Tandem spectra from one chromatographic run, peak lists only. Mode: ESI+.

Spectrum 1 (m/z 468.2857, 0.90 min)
Mass	INTENSITY
100.1135	68
184.0748	100
283.1749	82
387.3382	48
395.1071	35
433.3299	74
450.3351	61
450.3668	36
451.1575	43
451.2550	33

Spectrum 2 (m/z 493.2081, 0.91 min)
Mass	INTENSITY
195.0283	14
251.0541	14
331.1308	20
364.1765	17
377.0922	22
395.0933	20
395.1121	20
451.1680	100
476.2805	23
476.3117	32

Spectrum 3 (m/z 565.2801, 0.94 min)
Mass	INTENSITY
59.0629	8
195.0351	12
311.0028	4
371.0551	18
445.0062	2
505.3116	3
505.3245	6
509.2062	8
509.2247	3
565.2819	100

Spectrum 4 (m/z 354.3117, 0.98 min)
Mass	INTENSITY
59.0491	13
59.0642	100
100.1103	26
103.0757	83
175.1115	15
175.1283	15
232.9853	35
291.2352	19
294.2076	39
337.2232	10

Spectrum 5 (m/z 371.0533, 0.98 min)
Mass	INTENSITY
59.0639	64
175.0164	81
195.0357	84
232.9756	19
259.0666	27
268.2623	76
310.0411	30
315.1345	100
315.1477	23
371.0573	94

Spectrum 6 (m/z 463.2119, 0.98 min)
Mass	INTENSITY
59.0631	25
88.0824	3
223.1644	3
292.1994	2
376.2561	19
381.0084	3
381.1200	5
399.3422	3
428.3339	4
463.2096	100

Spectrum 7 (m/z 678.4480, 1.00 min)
Mass	INTENSITY
133.0864	5
177.1128	7
291.2376	4
295.1961	4
335.2835	4
617.1676	13
617.1942	11
618.1762	100
661.4072	6
678.4494	61

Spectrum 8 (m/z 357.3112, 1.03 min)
Mass	INTENSITY
59.0632	100
88.0772	4
195.0434	6
196.9204	6
209.0998	9
239.1302	7
296.9590	8
338.9695	4
340.1801	16
357.3131	42

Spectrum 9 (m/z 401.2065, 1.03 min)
Mass	INTENSITY
59.0630	100
88.0739	9
149.0215	8
214.9442	7
223.1369	10
296.9477	11
296.9598	81
301.1287	9
341.1059	18
383.9767	7

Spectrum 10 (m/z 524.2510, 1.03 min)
Mass	INTENSITY
175.0218	4
331.1319	16
377.0955	9
395.1000	34
433.1544	14
451.1636	100
487.9480	3
489.3425	6
507.2206	6
524.2553	11

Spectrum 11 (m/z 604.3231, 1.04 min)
Mass	INTENSITY
83.0883	2
100.1129	15
263.1783	2
334.1047	2
413.3040	3
480.8241	2
487.1938	3
505.1974	3
569.4181	10
604.3248	100

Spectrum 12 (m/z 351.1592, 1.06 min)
Mass	INTENSITY
193.0657	40
202.0803	8
218.0758	8
221.0937	8
231.0691	12
233.0571	49
244.9377	11
263.0514	3
277.0883	100
310.2424	6

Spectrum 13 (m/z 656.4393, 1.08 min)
Mass	INTENSITY
89.0600	2
133.0907	9
177.1165	2
195.0376	4
235.1553	3
291.2367	9
529.3309	5
647.9263	16
652.0725	5
656.4404	100

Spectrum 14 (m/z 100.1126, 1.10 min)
Mass	INTENSITY
53.0415	5
55.0571	100
83.0874	75
100.1140	56

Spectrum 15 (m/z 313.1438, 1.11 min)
Mass	INTENSITY
59.0625	3
65.0390	5
91.0547	76
149.0247	100
159.1261	5
205.0850	42
239.0692	9
296.2411	13
296.2578	7
313.1415	43

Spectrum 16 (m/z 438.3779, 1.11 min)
Mass	INTENSITY
88.0736	21
133.0868	25
239.1499	100
367.3008	43
375.3131	13
385.3203	9
403.2361	9
403.3225	14
403.3325	23
421.3315	23

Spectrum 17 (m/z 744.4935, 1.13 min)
Mass	INTENSITY
87.0462	2
133.0886	4
247.2017	4
291.2317	4
309.1876	1
735.9908	32
742.1174	7
744.4932	100

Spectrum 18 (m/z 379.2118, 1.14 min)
Mass	INTENSITY
100.1124	88
101.1136	13
149.0248	53
214.9539	100
256.9907	15
257.0081	14
276.9830	19
280.0919	51
318.9663	14
319.0034	17

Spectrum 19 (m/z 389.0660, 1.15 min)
Mass	INTENSITY
116.9684	27
134.9788	5
195.0363	100
371.0546	18
389.0686	5

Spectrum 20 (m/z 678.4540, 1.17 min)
Mass	INTENSITY
133.0815	6
177.1080	6
291.2227	10
559.1594	8
617.1656	16
617.2104	10
618.1595	50
618.1871	100
669.9414	8
678.4502	99

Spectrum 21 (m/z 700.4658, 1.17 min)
Mass	INTENSITY
133.0807	3
177.1067	2
291.2468	10
563.3246	10
640.2604	14
640.2848	11
640.3074	11
691.9456	26
700.4595	100

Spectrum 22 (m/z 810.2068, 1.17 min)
Mass	INTENSITY
557.1559	4
616.1756	100
810.2032	79

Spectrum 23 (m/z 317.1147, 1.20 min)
Mass	INTENSITY
98.9779	8
196.9129	8
236.2465	6
246.2290	6
256.9615	48
282.2482	19
300.2497	10
300.2686	5
300.2841	5
317.1158	100

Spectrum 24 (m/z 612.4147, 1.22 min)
Mass	INTENSITY
215.1453	5
279.1155	14
335.1759	13
483.0542	5
539.1049	21
559.4732	5
595.1666	100
595.4761	4
603.8949	12
612.4119	34

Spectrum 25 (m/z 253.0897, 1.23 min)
Mass	INTENSITY
59.0628	41
88.9377	3
114.9529	3
116.9679	68
134.9779	7
152.9873	2
195.0362	100
253.0891	13

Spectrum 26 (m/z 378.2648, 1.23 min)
Mass	INTENSITY
55.0645	8
83.0869	13
100.1132	100
201.0468	5
255.9758	4
256.9598	17
257.9640	25
279.0950	31
325.1777	3
378.2644	44

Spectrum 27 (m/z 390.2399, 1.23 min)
Mass	INTENSITY
57.0726	6
116.9695	8
117.9718	4
195.0388	14
196.0403	14
222.1238	3
306.1794	30
355.2864	5
372.0572	4
390.2346	100

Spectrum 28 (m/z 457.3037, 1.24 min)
Mass	INTENSITY
59.0642	84
232.9821	48
256.9678	34
295.1483	18
314.9807	56
337.2006	100
374.9330	20
376.9936	20
396.9858	70
417.1125	54

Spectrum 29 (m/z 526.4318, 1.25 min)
Mass	INTENSITY
131.0878	4
133.0871	7
216.0657	3
227.1987	4
327.2026	19
385.2767	100
405.9499	4
508.2950	5
509.3820	5
526.4281	67

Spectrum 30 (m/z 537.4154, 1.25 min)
Mass	INTENSITY
195.0361	48
277.2206	25
372.9476	26
389.3296	33
394.0856	26
466.3764	57
502.3914	100
502.4426	44
519.3962	79
520.4125	30

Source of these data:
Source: Homo sapiens
Study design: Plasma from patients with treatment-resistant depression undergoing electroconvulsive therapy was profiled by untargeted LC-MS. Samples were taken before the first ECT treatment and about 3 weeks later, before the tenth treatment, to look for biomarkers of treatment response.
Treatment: electroconvulsive therapy
Method: QTOF positive mode
Material: blood plasma
Clinical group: treatment-resistant depression
Time: about 3 weeks, before tenth ECT
Title: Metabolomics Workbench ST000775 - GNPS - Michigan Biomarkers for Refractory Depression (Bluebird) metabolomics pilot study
